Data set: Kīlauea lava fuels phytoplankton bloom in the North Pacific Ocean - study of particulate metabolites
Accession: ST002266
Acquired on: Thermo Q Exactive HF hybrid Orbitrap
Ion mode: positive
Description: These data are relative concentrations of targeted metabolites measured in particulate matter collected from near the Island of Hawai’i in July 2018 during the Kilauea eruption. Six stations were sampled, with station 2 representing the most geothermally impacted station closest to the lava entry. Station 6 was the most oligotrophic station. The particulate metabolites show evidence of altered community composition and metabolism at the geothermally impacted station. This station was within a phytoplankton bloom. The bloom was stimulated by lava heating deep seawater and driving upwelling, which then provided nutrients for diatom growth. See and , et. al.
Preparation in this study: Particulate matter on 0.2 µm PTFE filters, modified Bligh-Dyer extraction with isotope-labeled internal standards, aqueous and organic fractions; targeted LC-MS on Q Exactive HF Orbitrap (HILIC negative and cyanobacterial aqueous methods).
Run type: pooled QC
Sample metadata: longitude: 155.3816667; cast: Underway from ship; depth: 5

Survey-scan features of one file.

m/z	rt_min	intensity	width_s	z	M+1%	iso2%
273.0892	1.03	8.0e6	2	1	11	1
268.1040	1.03	2.4e7	2	1	10	1
136.0619	1.03	3.3e6	2	1	5	-
172.9564	1.05	9.7e5	326	-	-	-
217.1047	1.06	4.5e6	2	1	8	-
301.1395	1.06	3.7e6	3	1	13	-
195.1229	1.06	1.4e6	2	1	9	-
137.0458	1.07	2.8e7	3	1	5	-
168.0517	1.07	2.0e6	2	1	5	-
159.0278	1.07	1.3e6	2	-	-	-
284.0991	1.10	9.1e5	2	1	10	-
164.0568	1.10	1.9e6	2	1	7	-
128.1312	1.11	1.6e6	1	1	8	-
174.1365	1.12	2.9e6	2	1	8	-
166.0863	1.13	6.0e6	3	1	10	-
120.0810	1.13	4.9e6	2	1	8	-
285.1445	1.16	1.2e7	3	1	14	1
252.1092	1.16	1.0e6	3	1	10	-
113.9640	1.19	2.7e6	194	-	-	-
158.9614	1.19	1.8e6	190	-	-	-
157.0836	1.21	1.7e6	3	1	6	-
135.1016	1.21	1.0e6	3	1	6	-
137.0458	1.23	1.5e6	3	1	5	-
131.9744	1.23	9.7e5	178	-	-	-
194.1177	1.28	1.5e6	16	-	-	-
239.1490	1.31	1.3e6	2	1	9	-
100.0762	1.31	1.3e6	48	-	-	-
152.0568	1.33	1.0e6	3	1	6	-
196.0830	1.56	1.4e6	3	1	8	-
300.2017	1.63	9.4e5	3	1	14	-
118.0654	1.64	2.1e6	95	-	-	-
171.9930	1.67	9.7e5	327	-	-	-
98.5125	1.70	1.2e6	206	-	-	-
114.0736	1.77	1.2e6	4	1	5	-
182.9852	1.80	1.4e6	451	-	-	-
120.0238	1.87	1.0e6	57	-	-	-
208.1160	1.94	1.2e6	3	1	8	-
191.0894	1.94	1.1e6	3	1	7	-
188.0706	1.94	2.7e6	3	1	12	-
205.0972	1.95	2.7e6	3	1	11	-
120.0238	2.04	9.7e5	1	-	-	-
149.0234	2.06	9.6e5	9	1	9	-
120.0238	2.06	1.0e6	2	-	-	-
344.2280	2.10	1.1e6	3	1	15	-
120.0238	2.12	1.0e6	4	-	-	-
120.0238	2.16	1.0e6	4	-	-	-
120.0238	2.22	1.0e6	2	-	-	-
120.0238	2.26	1.0e6	3	-	-	-
120.0238	2.34	1.1e6	2	-	-	-
148.1058	2.36	7.5e7	3	1	1	1
165.1324	2.36	1.3e7	3	1	4	1
149.1092	2.36	8.2e6	3	1	1	-
147.0996	2.37	5.5e6	3	-	-	-
166.1358	2.37	1.4e6	3	1	5	-
120.0238	2.59	1.1e6	13	-	-	-
178.1339	2.61	1.4e6	6	1	10	-
120.0238	2.70	1.0e6	5	1	2	-
120.0238	2.78	1.1e6	4	-	-	-
120.0238	2.83	1.1e6	4	-	-	-
120.0238	2.88	1.1e6	5	-	-	-
120.0238	2.95	1.0e6	2	-	-	-
95.0496	3.11	2.9e6	159	1	7	-
158.0270	3.11	2.0e6	183	1	7	-
141.0005	3.11	1.3e6	184	1	7	5
214.0895	3.12	3.9e7	185	1	11	5
120.0238	3.12	1.1e6	10	-	-	-
120.0238	3.42	9.8e5	5	-	-	-
120.0238	3.44	9.1e5	1	-	-	-
120.0238	3.46	9.1e5	5	-	-	-
199.9880	3.70	1.1e6	172	-	-	-
199.9879	3.80	1.1e6	1	-	-	-
199.9879	3.83	1.1e6	2	-	-	-
199.9879	3.88	1.1e6	4	-	-	-
199.9879	3.97	1.1e6	2	-	-	-
199.9879	4.10	1.2e6	8	-	-	-
383.1532	4.25	3.7e6	3	1	14	3
199.9879	4.30	1.2e6	8	-	-	-
199.9880	4.47	1.2e6	26	-	-	-
95.0496	4.62	1.1e6	21	-	-	-
199.9879	4.85	1.2e6	11	-	-	-
181.1019	4.96	8.2e6	4	1	18	2
134.0903	4.96	2.0e6	4	1	9	6
135.0966	4.96	1.3e6	4	1	14	-
171.5679	4.96	1.1e6	3	2	15	-
151.0547	4.96	1.1e6	3	2	15	-
199.9879	4.97	1.1e6	1	-	-	-
133.0841	4.97	1.1e6	4	1	10	18
180.0958	4.97	1.1e6	4	-	-	-
95.0496	5.00	1.0e6	13	-	-	-
199.9879	5.04	1.2e6	41	-	-	-
143.0396	5.04	2.2e6	458	-	-	-
199.9879	6.20	1.1e6	13	-	-	-
154.9902	6.38	4.7e6	560	-	-	-
199.9879	6.49	1.0e6	6	-	-	-
200.1465	6.50	1.5e6	61	-	-	-
199.9879	6.61	9.9e5	23	-	-	-
199.9879	7.08	9.4e5	62	-	-	-
97.9918	7.42	3.9e6	621	-	-	-
145.0352	7.59	2.5e6	514	-	-	-
167.0128	7.67	8.8e6	600	1	6	1
246.2428	7.67	2.5e6	21	1	15	-
226.1802	7.96	1.0e6	3	1	13	-
94.0456	8.32	2.6e6	10	-	-	-
164.0669	8.32	9.2e5	659	1	12	16
182.1360	8.33	1.2e6	26	-	-	-
102.0342	8.55	2.3e7	548	-	-	-
118.0654	8.75	6.2e6	24	-	-	-
188.0617	8.75	2.4e6	21	2	18	-
102.5359	8.83	2.1e6	539	-	-	-
274.2740	8.89	1.2e6	4	1	16	-
314.1850	8.98	1.8e6	3	1	26	4
208.0394	9.06	3.2e6	487	-	-	-
274.2738	9.06	6.5e7	4	1	17	1
111.0394	9.06	5.1e6	272	1	0	3
230.2478	9.10	2.5e6	4	1	14	-
173.0302	9.11	1.3e6	477	-	-	-
290.2690	9.25	1.3e6	4	1	17	-
139.0179	9.32	1.1e7	493	-	-	-
415.2116	9.59	9.6e5	3	1	27	3
149.0234	10.08	9.4e5	3	1	8	-
302.3053	10.15	2.6e6	3	1	20	2
277.1799	10.25	1.3e6	3	1	18	-
180.0444	10.29	2.6e6	410	-	-	-
123.0489	10.70	1.7e6	476	-	-	-
122.5473	10.71	1.5e7	492	-	-	-
110.0203	10.71	7.0e6	610	-	-	-
313.1434	10.97	2.7e6	3	1	20	2
149.0233	10.97	1.6e6	3	1	8	-
270.2792	11.72	1.4e6	3	1	18	1
425.2876	11.91	1.3e6	3	1	24	4
198.0106	12.91	2.2e6	498	-	-	-
338.3417	13.10	1.2e6	3	1	23	3
391.2843	13.11	9.2e5	3	1	26	4
537.5358	14.43	1.7e6	4	1	35	7
565.5670	14.80	1.3e6	5	1	40	8
663.4541	14.91	1.4e6	3	1	42	12
118.0653	15.69	6.7e6	17	1	9	-
215.0929	15.69	2.9e6	16	1	4	5
100.0761	15.69	1.5e6	23	1	5	-
171.1491	15.69	1.3e6	9	1	9	-
216.0854	15.69	1.2e6	16	1	11	-
158.0270	15.69	1.0e6	15	1	6	4
146.9803	17.93	9.6e6	649	1	4	-
144.9821	17.96	2.1e7	649	-	-	-
